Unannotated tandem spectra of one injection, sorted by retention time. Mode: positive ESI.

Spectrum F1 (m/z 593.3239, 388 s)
         M/Z      int [%]
     180.100           37
     181.102            4
     273.157            2
     299.136            3
     301.151          100
     302.153           20
     303.164            5
     305.179            3
     466.230            3

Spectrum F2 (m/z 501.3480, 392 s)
         M/Z      int [%]
     263.158            1
     413.232            3
     485.320            2
     498.360            2
     499.365           24
     501.348          100

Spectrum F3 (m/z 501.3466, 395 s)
         M/Z      int [%]
     413.233            5
     449.253            4
     498.321            9
     499.367          100
     501.349           87

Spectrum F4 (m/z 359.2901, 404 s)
         M/Z      int [%]
      81.069           26
      93.069           26
      95.085           51
     107.084           44
     109.100           45
     119.084           19
     121.100           54
     123.115           18
     133.099           22
     135.116          100
     147.115           22
     149.131           70
     163.146           39
     175.146           18
     177.125           17
     195.136           19
     249.181           19
     359.290           37

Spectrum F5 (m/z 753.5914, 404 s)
         M/Z      int [%]
     135.115            7
     149.131           10
     163.146           10
     177.162            6
     181.120            4
     191.177            4
     195.136           11
     209.152            6
     223.167            4
     245.223            5
     249.182            8
     263.198            7
     323.269           11
     341.280           17
     342.283            5
     359.290          100
     360.294           28
     361.296            4

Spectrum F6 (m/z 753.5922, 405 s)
         M/Z      int [%]
     121.100            4
     135.115            7
     149.131           11
     163.147            9
     177.162            7
     181.120            4
     195.136           11
     209.151            6
     223.166            4
     235.167            4
     245.224            5
     249.182            8
     263.198            7
     323.270           12
     341.279           18
     342.283            5
     359.290          100
     360.293           28

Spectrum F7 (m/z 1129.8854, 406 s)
         M/Z      int [%]
     149.131            3
     163.146            2
     169.121            3
     177.162            2
     195.136            3
     209.152            2
     223.168            2
     245.224            3
     249.182            2
     263.198            3
     323.269            5
     341.280           13
     342.283            4
     359.290          100
     360.293           26
     361.297            4

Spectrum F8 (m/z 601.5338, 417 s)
         M/Z      int [%]
      97.099           14
     111.115           13
     121.099           13
     125.096           12
     135.116           22
     149.131           23
     153.124           25
     163.146           22
     167.141           18
     177.162           13
     181.158           16
     185.152           14
     195.172           19
     247.240           64
     265.250          100
     266.253           21
     283.260           94
     284.263           18

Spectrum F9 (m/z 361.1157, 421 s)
         M/Z      int [%]
     121.027           44
     122.031            3
     138.993          100
     139.997            8
     140.990           29
     233.034           70
     234.037            9
     235.031           21

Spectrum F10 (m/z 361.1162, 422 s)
         M/Z      int [%]
     121.027           47
     122.031            3
     138.993          100
     139.997            7
     140.990           28
     233.034           58
     234.037            8
     235.031           17

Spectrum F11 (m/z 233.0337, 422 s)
         M/Z      int [%]
     110.995            4
     121.027           43
     122.040            2
     131.004            4
     138.994          100
     139.996            7
     140.990           21
     233.035            6

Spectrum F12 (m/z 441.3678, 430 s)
         M/Z      int [%]
      95.085           67
     107.084           56
     109.100           52
     119.085           56
     121.100           61
     133.100           63
     135.116           69
     147.115           54
     149.131           63
     161.131           71
     163.146          100
     165.089           95
     175.147           79
     189.162           60
     201.162           53
     203.178           77
     215.178           59
     229.193           83

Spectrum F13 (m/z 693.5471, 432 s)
         M/Z      int [%]
     109.103            3
     284.288            2
     308.287            2
     309.295            2
     326.302            7
     327.302            2
     340.312            3
     534.516            2
     550.515           12
     551.517            8
     552.530          100
     553.534           50
     554.536            9

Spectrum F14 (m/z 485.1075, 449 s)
         M/Z      int [%]
     263.043           12
     319.107           16
     375.168           37
     376.171            7
     482.377            5
     483.367            6
     485.106          100

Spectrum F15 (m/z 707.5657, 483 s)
         M/Z      int [%]
     175.136            3
     184.072            4
     298.309            4
     340.318           12
     534.513            5
     548.529            7
     564.532           43
     565.531           14
     566.545          100
     567.547           48
     568.556            5

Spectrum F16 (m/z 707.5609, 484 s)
         M/Z      int [%]
     175.129            4
     184.070            5
     298.314            4
     340.318           14
     341.314            3
     534.517            6
     548.535            4
     564.530           40
     565.536           15
     566.545          100
     567.550           29
     568.543            7
     569.559            3

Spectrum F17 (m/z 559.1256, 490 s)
         M/Z      int [%]
      91.057            2
     209.028            2
     223.063            2
     225.056            3
     268.992            2
     357.065            4
     559.125          100

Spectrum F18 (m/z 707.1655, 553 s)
         M/Z      int [%]
     184.890            3
     200.952            2
     224.056            2
     225.060            3
     284.812            2
     355.068            2
     357.069            5
     566.548            2
     567.547            2
     704.605            2
     705.623            2
     707.164          100

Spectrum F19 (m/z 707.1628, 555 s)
         M/Z      int [%]
     149.043            2
     223.061            2
     282.045            3
     285.011            3
     299.059            2
     355.067            5
     356.062            2
     357.068            7
     359.066            2
     431.082            3
     566.548            4
     704.603            3
     705.612            2
     707.166          100

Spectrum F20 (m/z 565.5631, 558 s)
         M/Z      int [%]
     184.889            7
     185.891            3
     281.296           18
     282.278          100
     283.281           17
     299.304           24
     300.309            3
     309.325           11
     310.307           98
     311.314           25
     312.315            5
     327.336           23
     328.340            3
     346.789            3
     565.561           12

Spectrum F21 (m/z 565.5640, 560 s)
         M/Z      int [%]
     184.889            4
     281.294           21
     282.278          100
     283.281           21
     299.303           29
     300.308            5
     309.326           16
     310.310           95
     311.313           25
     312.316            3
     327.337           24
     328.341            7
     342.766            3
     565.564           10

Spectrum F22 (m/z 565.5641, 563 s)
         M/Z      int [%]
     281.294           20
     282.279          100
     283.282           22
     299.305           25
     300.308            4
     309.325           18
     310.309           97
     311.313           25
     312.314            4
     327.336           20
     328.338            6
     565.564            8

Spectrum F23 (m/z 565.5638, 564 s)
         M/Z      int [%]
     281.295           16
     282.278          100
     283.281           15
     299.304           26
     300.307            5
     309.325           13
     310.309           97
     311.314           18
     312.314            3
     327.336           23
     328.339            6
     565.566            8

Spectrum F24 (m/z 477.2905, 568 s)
         M/Z      int [%]
      91.055            4
     147.118           11
     177.012            4
     184.889           16
     242.848            4
     251.049            5
     253.041          100
     254.044           16
     309.103           71
     310.106           15
     346.789            4
     363.170            5
     365.164           36
     421.224            4
     462.265            3

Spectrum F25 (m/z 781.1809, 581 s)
         M/Z      int [%]
     223.064            2
     281.051            2
     284.816            2
     285.003            2
     301.061            1
     341.021            1
     342.017            2
     342.770            1
     343.009            2
     355.068            3
     356.067            3
     357.069            5
     358.067            1
     360.027            1
     429.088            1
     431.083            2
     432.084            1
     781.183          100

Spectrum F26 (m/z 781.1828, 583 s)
         M/Z      int [%]
     283.047            6
     284.811            5
     342.772            5
     781.181          100

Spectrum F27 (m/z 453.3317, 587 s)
         M/Z      int [%]
      80.949            6
     184.889            5
     187.037          100
     188.042           14
     453.332           17

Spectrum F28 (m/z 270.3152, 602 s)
         M/Z      int [%]
     102.130            5
     171.085            6
     186.222           33
     187.223           10
     254.253            6
     270.314          100

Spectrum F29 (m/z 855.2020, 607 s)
         M/Z      int [%]
     216.922            5
     223.063            4
     226.950            3
     282.052            3
     283.046            3
     299.066            5
     341.023            5
     343.009            3
     355.068           17
     356.068           11
     357.066           10
     358.061            5
     359.027            4
     371.097            4
     372.103            3
     373.099            4
     430.085            4
     855.202          100

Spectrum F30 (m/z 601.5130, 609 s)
         M/Z      int [%]
      80.949            3
     184.893            3
     242.846            4
     319.260           15
     601.512          100

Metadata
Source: Homo sapiens
Acquired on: maXis
Preparation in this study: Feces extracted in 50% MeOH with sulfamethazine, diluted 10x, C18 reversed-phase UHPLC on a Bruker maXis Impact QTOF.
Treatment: no buffer
Extract: 50% methanol
Method: C18 RP-UHPLC, Bruker maXis Impact
Clinical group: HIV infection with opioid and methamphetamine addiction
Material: feces
Title: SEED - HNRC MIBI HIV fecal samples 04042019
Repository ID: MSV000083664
